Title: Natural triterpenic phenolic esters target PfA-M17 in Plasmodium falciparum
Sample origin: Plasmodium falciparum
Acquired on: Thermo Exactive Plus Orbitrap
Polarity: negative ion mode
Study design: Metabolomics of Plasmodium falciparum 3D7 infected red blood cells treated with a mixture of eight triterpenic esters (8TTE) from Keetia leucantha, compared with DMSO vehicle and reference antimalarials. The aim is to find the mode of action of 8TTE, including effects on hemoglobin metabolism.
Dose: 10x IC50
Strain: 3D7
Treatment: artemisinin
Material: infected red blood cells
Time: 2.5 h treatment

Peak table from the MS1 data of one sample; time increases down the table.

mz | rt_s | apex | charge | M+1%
155.001 | 295 | 8.3e5 | - | -
87.045 | 299 | 3.7e6 | - | -
299.005 | 303 | 4.3e5 | - | -
116.928 | 311 | 5.7e5 | - | -
241.011 | 312 | 3.1e6 | 1 | 7
116.928 | 312 | 5.8e5 | - | -
258.037 | 312 | 4.7e5 | 1 | 7
272.088 | 313 | 7.0e5 | 1 | 12
116.928 | 314 | 5.5e5 | - | -
290.098 | 316 | 5.0e5 | 1 | 11
217.002 | 320 | 2.8e6 | 1 | 7
141.016 | 321 | 4.2e6 | - | -
158.118 | 322 | 4.5e5 | - | -
223.019 | 330 | 8.5e5 | 1 | 7
201.025 | 330 | 7.4e5 | - | -
116.928 | 330 | 5.8e5 | - | -
418.831 | 330 | 4.2e5 | - | -
116.928 | 337 | 5.8e5 | - | -
314.977 | 337 | 4.0e5 | - | -
267.071 | 339 | 4.0e5 | 1 | 10
155.001 | 340 | 7.8e5 | - | -
158.118 | 340 | 4.4e5 | - | -
116.928 | 341 | 5.7e5 | - | -
249.977 | 345 | 9.4e5 | - | -
155.001 | 348 | 7.3e5 | - | -
277.053 | 351 | 5.7e5 | 1 | 10
425.079 | 351 | 1.1e6 | 1 | 14
196.053 | 351 | 6.2e5 | 1 | 19
155.001 | 353 | 7.0e5 | - | -
179.055 | 355 | 1.4e6 | 1 | 6
201.025 | 355 | 6.5e5 | - | -
232.974 | 358 | 3.2e6 | 1 | 7
135.029 | 358 | 5.1e5 | - | -
164.071 | 359 | 1.7e6 | - | -
135.029 | 360 | 7.2e5 | 1 | 4
116.928 | 362 | 5.0e5 | - | -
165.074 | 366 | 9.8e5 | 1 | 5
246.074 | 366 | 7.1e5 | 1 | 13
247.092 | 366 | 9.0e5 | 1 | 9
87.045 | 367 | 3.1e6 | - | -
141.016 | 367 | 3.7e6 | - | -
87.045 | 369 | 3.2e6 | - | -
141.016 | 371 | 3.8e6 | - | -
116.928 | 373 | 4.2e5 | - | -
87.045 | 374 | 3.3e6 | - | -
141.016 | 374 | 3.9e6 | - | -
155.001 | 377 | 8.1e5 | - | -
87.045 | 378 | 3.2e6 | - | -
141.016 | 379 | 3.8e6 | - | -
87.045 | 380 | 3.3e6 | - | -
247.092 | 380 | 3.5e6 | 1 | 10
158.118 | 384 | 6.3e5 | - | -
304.114 | 385 | 7.3e5 | 1 | 13
141.016 | 387 | 4.2e6 | - | -
87.045 | 387 | 3.4e6 | - | -
245.042 | 391 | 5.2e5 | 1 | 7
211.000 | 392 | 1.0e6 | 1 | 6
158.118 | 392 | 7.5e5 | - | -
87.045 | 392 | 3.3e6 | - | -
155.001 | 393 | 7.5e5 | - | -
87.045 | 394 | 3.4e6 | - | -
87.045 | 396 | 3.5e6 | - | -
87.045 | 398 | 3.5e6 | - | -
87.045 | 402 | 3.6e6 | - | -
87.045 | 407 | 3.6e6 | - | -
158.118 | 408 | 1.0e6 | - | -
206.085 | 409 | 7.9e5 | 1 | 9
87.045 | 411 | 3.7e6 | - | -
87.045 | 415 | 3.8e6 | - | -
158.118 | 415 | 1.1e6 | - | -
274.201 | 416 | 6.4e5 | 1 | 15
87.045 | 417 | 3.6e6 | - | -
247.092 | 417 | 1.2e6 | 1 | 10
285.253 | 419 | 4.1e5 | 1 | 16
383.113 | 421 | 1.4e6 | 1 | 15
467.033 | 421 | 7.9e5 | 1 | 13
202.144 | 423 | 1.5e6 | 1 | 11
304.114 | 423 | 7.6e5 | 1 | 12
96.969 | 424 | 1.3e6 | - | -
155.001 | 424 | 6.8e5 | - | -
158.118 | 424 | 1.2e6 | - | -
303.228 | 424 | 3.9e5 | - | -
140.976 | 426 | 1.5e6 | - | -
174.946 | 426 | 1.1e6 | - | -
286.165 | 426 | 5.2e5 | 1 | 12
178.972 | 427 | 2.9e6 | 1 | 2
216.927 | 427 | 1.9e6 | - | -
188.128 | 427 | 1.2e6 | 1 | 8
116.928 | 427 | 8.0e5 | - | -
122.965 | 427 | 7.5e5 | - | -
139.979 | 427 | 7.1e5 | - | -
304.229 | 427 | 6.5e5 | 1 | 16
269.186 | 427 | 5.0e5 | 1 | 14
156.990 | 427 | 4.9e5 | - | -
229.191 | 427 | 4.1e5 | 1 | 10
314.904 | 427 | 1.4e6 | - | -
172.133 | 427 | 8.1e5 | 1 | 10
98.973 | 427 | 7.5e5 | - | -
89.024 | 427 | 6.0e5 | - | -
226.144 | 427 | 5.3e5 | - | -
196.894 | 427 | 5.0e5 | - | -
412.880 | 428 | 1.5e6 | - | -
510.857 | 428 | 7.0e5 | - | -
608.834 | 429 | 4.6e5 | - | -
166.972 | 429 | 3.7e5 | - | -
116.928 | 429 | 1.3e6 | - | -
220.942 | 429 | 1.1e6 | - | -
158.924 | 429 | 9.0e5 | - | -
496.861 | 429 | 3.8e5 | - | -
121.969 | 430 | 3.8e5 | - | -
176.932 | 431 | 2.2e6 | - | -
176.930 | 431 | 7.5e5 | - | -
219.945 | 431 | 4.5e5 | - | -
292.929 | 432 | 2.8e6 | - | -
158.924 | 432 | 1.9e6 | - | -
293.926 | 432 | 1.5e6 | - | -
390.885 | 432 | 5.4e5 | - | -
122.965 | 433 | 1.2e6 | - | -
139.979 | 433 | 1.2e6 | - | -
119.034 | 433 | 8.9e5 | - | -
195.949 | 433 | 2.0e6 | - | -
194.558 | 434 | 9.6e5 | - | -
537.736 | 434 | 7.5e5 | - | -
195.335 | 434 | 5.7e5 | - | -
292.209 | 434 | 4.0e5 | - | -
158.924 | 434 | 2.3e6 | - | -
195.242 | 434 | 4.1e5 | - | -
195.332 | 434 | 4.0e5 | - | -
684.828 | 435 | 2.9e6 | - | -
132.946 | 435 | 1.0e6 | - | -
782.804 | 435 | 6.7e5 | - | -
194.966 | 436 | 1.1e6 | - | -
134.943 | 436 | 9.0e5 | - | -
141.016 | 437 | 6.9e5 | - | -
289.212 | 438 | 7.0e5 | 1 | 17
178.972 | 439 | 1.0e6 | - | -
265.167 | 439 | 6.8e5 | 1 | 16
89.024 | 439 | 6.3e5 | - | -
211.073 | 439 | 4.7e5 | 1 | 10
141.016 | 440 | 1.5e6 | 1 | 6
154.927 | 440 | 1.1e6 | - | -
250.157 | 440 | 5.2e5 | 1 | 13
214.112 | 440 | 4.7e5 | 1 | 8
177.039 | 441 | 6.4e5 | - | -
249.173 | 441 | 5.6e5 | 1 | 12
197.807 | 441 | 4.3e6 | 1 | 2
195.810 | 441 | 3.2e6 | - | -
134.894 | 441 | 1.9e6 | - | -
216.092 | 441 | 8.1e5 | 1 | 10
136.891 | 441 | 5.5e5 | - | -
201.801 | 441 | 3.9e5 | - | -
314.904 | 442 | 6.7e5 | - | -
216.927 | 442 | 6.0e5 | - | -
259.021 | 443 | 3.8e6 | 1 | 7
356.998 | 443 | 1.2e6 | 1 | 7
154.927 | 443 | 1.1e6 | - | -
92.928 | 443 | 4.1e5 | - | -
156.924 | 443 | 3.9e5 | - | -
454.974 | 443 | 3.8e5 | 1 | 6
304.114 | 444 | 6.0e5 | 1 | 14
260.153 | 445 | 8.8e5 | - | -
92.927 | 447 | 5.1e5 | - | -
119.034 | 447 | 4.8e5 | - | -
87.045 | 448 | 3.8e6 | - | -
177.040 | 449 | 4.6e5 | - | -
146.045 | 450 | 4.0e5 | - | -
87.045 | 450 | 3.7e6 | - | -
96.969 | 452 | 4.0e6 | - | -
146.045 | 452 | 1.2e6 | 1 | 6
87.045 | 453 | 3.6e6 | - | -
289.032 | 455 | 3.7e5 | 1 | 8
229.011 | 456 | 5.3e5 | 1 | 6
87.045 | 456 | 3.8e6 | - | -
94.925 | 457 | 3.7e5 | - | -
87.045 | 458 | 3.4e6 | - | -
260.153 | 458 | 2.3e6 | 1 | 15
119.034 | 459 | 4.5e5 | - | -
144.034 | 460 | 4.8e5 | 1 | 5
157.025 | 461 | 7.2e5 | 1 | 5
96.969 | 462 | 3.2e6 | - | -
90.027 | 462 | 9.2e5 | - | -
128.035 | 462 | 4.0e5 | - | -
125.000 | 463 | 2.5e6 | 1 | 4
90.027 | 463 | 2.1e6 | - | -
195.810 | 463 | 1.9e6 | 1 | 3
204.091 | 463 | 8.8e5 | 1 | 9
194.945 | 464 | 1.4e6 | - | -
119.034 | 464 | 1.0e6 | - | -
187.000 | 464 | 9.5e5 | 1 | 3
201.037 | 464 | 4.7e5 | - | -
176.935 | 464 | 3.8e5 | - | -
132.946 | 464 | 2.3e6 | - | -
171.027 | 464 | 1.5e6 | 1 | 7
146.982 | 464 | 1.3e6 | 1 | 4
103.040 | 464 | 1.3e6 | - | -
134.894 | 464 | 1.2e6 | - | -
134.943 | 464 | 7.4e5 | - | -
129.038 | 465 | 7.5e5 | - | -
94.980 | 465 | 4.7e5 | - | -
92.927 | 465 | 1.0e6 | - | -
